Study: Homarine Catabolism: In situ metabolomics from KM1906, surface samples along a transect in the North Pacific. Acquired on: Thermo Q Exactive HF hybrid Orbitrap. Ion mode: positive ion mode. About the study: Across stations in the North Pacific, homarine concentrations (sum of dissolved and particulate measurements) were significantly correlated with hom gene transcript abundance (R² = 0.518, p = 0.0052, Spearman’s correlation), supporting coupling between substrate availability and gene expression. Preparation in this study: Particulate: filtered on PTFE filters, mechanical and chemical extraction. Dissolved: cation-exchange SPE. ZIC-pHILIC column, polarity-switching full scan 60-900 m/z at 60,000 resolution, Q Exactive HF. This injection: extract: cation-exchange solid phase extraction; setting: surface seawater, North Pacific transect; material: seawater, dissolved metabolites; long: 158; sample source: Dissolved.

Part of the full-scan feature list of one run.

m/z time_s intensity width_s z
140.126 662 2.5e4 74 -
396.395 662 1.9e4 15 -
158.071 662 1.8e4 20 -
211.006 662 1.7e4 8 -
212.040 663 5.6e4 20 -
197.096 663 3.1e4 18 -
91.059 663 2.9e4 16 -
141.983 663 2.3e4 19 -
222.113 663 2.3e4 7 -
234.134 663 2.3e4 23 -
273.959 663 2.0e4 29 -
109.076 663 1.8e4 48 -
147.080 663 1.7e4 20 -
94.078 664 7.6e4 12 -
315.301 664 2.6e4 14 -
123.117 664 2.1e4 19 -
420.332 664 1.9e4 70 -
115.051 664 1.7e4 13 -
367.995 664 1.7e4 12 -
169.986 665 7.5e4 16 -
171.051 665 3.8e4 13 -
201.038 665 3.7e4 16 -
209.021 665 3.1e4 19 -
195.028 665 2.9e4 18 -
288.059 665 2.6e4 13 -
242.115 665 2.5e4 16 -
209.978 665 2.1e4 9 -
126.066 665 1.8e4 64 -
216.159 665 1.7e4 10 -
342.949 665 1.7e4 18 -
126.022 666 1.2e5 16 -
215.037 666 4.5e4 16 -
220.118 666 3.8e4 15 -
369.958 666 2.2e4 14 -
85.051 666 1.8e4 8 -
148.004 667 5.4e4 18 -
250.047 667 4.4e4 13 -
258.110 667 4.3e4 15 -
171.074 667 4.2e4 15 -
84.058 667 3.8e4 19 -
325.033 667 2.2e4 11 -
234.070 667 1.9e4 18 -
154.025 667 1.8e4 6 -
352.909 667 1.7e4 14 -
151.062 668 4.1e4 14 -
225.087 669 3.4e4 16 -
238.986 669 2.1e4 7 -
319.968 669 1.7e4 11 -
129.066 670 9.9e4 16 -
381.298 670 2.2e4 29 -
189.985 670 2.1e4 14 -
552.871 670 2.0e4 10 -
162.076 670 1.9e4 18 -
279.975 671 3.5e4 15 -
129.041 671 2.8e4 13 -
176.139 671 1.9e4 7 -
176.007 671 1.9e4 10 -
76.076 671 1.8e4 7 -
213.160 671 1.7e4 14 -
255.116 671 1.7e4 16 -
214.003 672 7.8e4 16 -
218.045 672 5.8e4 18 -
249.013 672 3.4e4 16 -
181.011 672 2.8e4 20 -
147.074 672 2.7e4 14 -
140.107 673 2.0e4 46 -
313.951 674 1.8e4 14 -
86.097 674 3.5e4 16 -
227.593 674 1.8e4 13 -
80.050 675 7.8e4 50 -
96.045 675 5.8e4 29 -
96.056 675 5.4e4 13 -
85.051 675 4.0e4 10 -
69.045 675 3.3e4 22 -
107.061 675 2.9e4 20 -
137.057 675 2.3e4 12 -
97.051 675 2.2e4 20 -
109.076 675 1.7e4 26 -
106.066 675 1.7e4 17 -
111.056 676 4.1e4 22 -
120.056 676 3.4e4 20 -
113.046 676 2.1e4 10 -
66.035 676 2.0e4 77 -
70.041 677 1.9e4 8 -
105.070 677 1.8e4 6 -
303.119 678 8.9e4 17 -
210.998 678 3.8e4 13 -
238.986 678 2.2e4 43 -
475.893 678 1.8e4 10 -
84.081 678 1.7e4 8 -
300.885 679 8.5e4 47 -
140.047 679 3.7e4 10 -
358.877 679 2.6e4 11 -
202.933 679 2.5e4 25 -
369.135 679 2.1e4 46 -
220.932 679 1.9e4 27 -
172.097 679 1.8e4 11 -
302.882 679 1.7e4 13 -
142.948 679 1.7e4 20 -
416.847 680 3.2e4 21 -
396.395 680 1.8e4 7 -
259.951 680 1.8e4 39 -
120.066 681 9.2e4 16 -
316.955 681 3.7e4 29 -
397.916 681 2.6e4 20 -
194.045 682 3.1e4 14 -
183.161 682 2.2e4 56 -
375.116 682 2.0e4 34 -
360.852 682 1.8e4 20 -
333.056 682 1.8e4 34 -
275.928 683 5.7e4 41 -
274.894 683 4.3e4 33 -
148.112 683 2.2e4 102 -
164.981 683 2.1e4 64 -
230.248 683 2.1e4 82 -
234.918 684 1.0e5 38 -
268.893 684 4.4e4 42 -
300.977 684 4.3e4 37 -
280.900 684 3.8e4 29 -
298.909 684 2.9e4 34 -
258.916 684 2.5e4 23 -
357.880 684 2.3e4 32 -
218.895 684 2.1e4 10 -
181.122 684 1.8e4 59 -
198.149 684 1.7e4 24 -
240.918 685 7.2e4 109 -
315.921 685 5.6e4 37 -
294.972 685 5.4e4 99 -
375.887 685 3.1e4 39 -
129.957 685 2.0e4 31 -
256.165 685 1.9e4 34 -
318.896 685 1.8e4 16 -
102.067 685 1.7e4 30 -
282.118 686 4.1e4 12 -
353.905 686 3.7e4 31 -
63.064 686 3.3e4 179 -
296.918 686 2.3e4 39 -
353.936 686 1.9e4 29 -
314.886 687 2.4e4 39 -
374.854 687 2.4e4 19 -
438.829 687 2.2e4 33 -
304.937 687 2.2e4 52 -
360.150 687 2.2e4 82 -
322.867 687 2.1e4 20 -
276.927 687 1.7e4 8 -
186.944 687 4.5e4 44 -
151.048 687 1.9e4 9 -
189.087 687 1.8e4 18 -
110.060 687 1.8e4 6 -
191.040 688 6.0e4 15 -
299.943 688 3.7e4 39 -
215.961 688 1.7e4 8 -
198.950 689 2.5e4 37 -
166.050 689 1.8e4 32 -
84.045 690 1.2e5 19 -
125.038 690 4.8e4 200 -
161.009 690 2.8e4 58 -
161.092 690 2.4e4 20 -
319.930 690 1.8e4 20 -
206.102 691 6.1e4 22 -
136.062 691 2.0e4 40 -
171.076 692 3.5e4 16 -
103.051 692 3.3e4 15 -
314.147 692 2.0e4 30 -
268.250 693 3.3e4 154 -
126.066 693 1.8e4 25 -
496.979 694 2.6e4 15 -
87.056 695 3.3e4 48 -
204.087 695 2.5e4 17 -
433.032 695 2.3e4 14 -
191.111 695 1.7e4 14 -
112.095 695 1.7e4 23 -
89.035 695 1.7e4 15 -
144.081 695 1.7e4 4 -
333.129 696 6.3e4 13 -
452.977 696 3.7e4 13 -
374.040 696 3.7e4 15 -
122.071 696 2.2e4 37 -
131.162 696 2.2e4 191 -
419.001 697 1.1e5 15 1
177.025 697 5.4e4 19 -
705.104 697 4.5e4 10 -
391.011 697 2.7e4 18 -
564.984 697 2.6e4 14 -
556.989 697 2.4e4 12 -
570.985 697 2.3e4 14 -
412.994 697 2.2e4 15 -
123.117 697 2.1e4 74 -
765.071 697 2.1e4 5 -
396.395 697 1.9e4 26 -
436.999 697 1.8e4 7 -
139.050 697 1.8e4 13 -
95.019 697 1.8e4 19 -
352.059 698 9.6e4 13 -
430.996 698 6.6e4 15 -
509.011 698 3.6e4 14 -
171.959 698 2.4e4 120 -
432.029 699 8.6e4 15 -
727.086 699 4.3e4 11 -
340.268 699 2.6e4 127 -
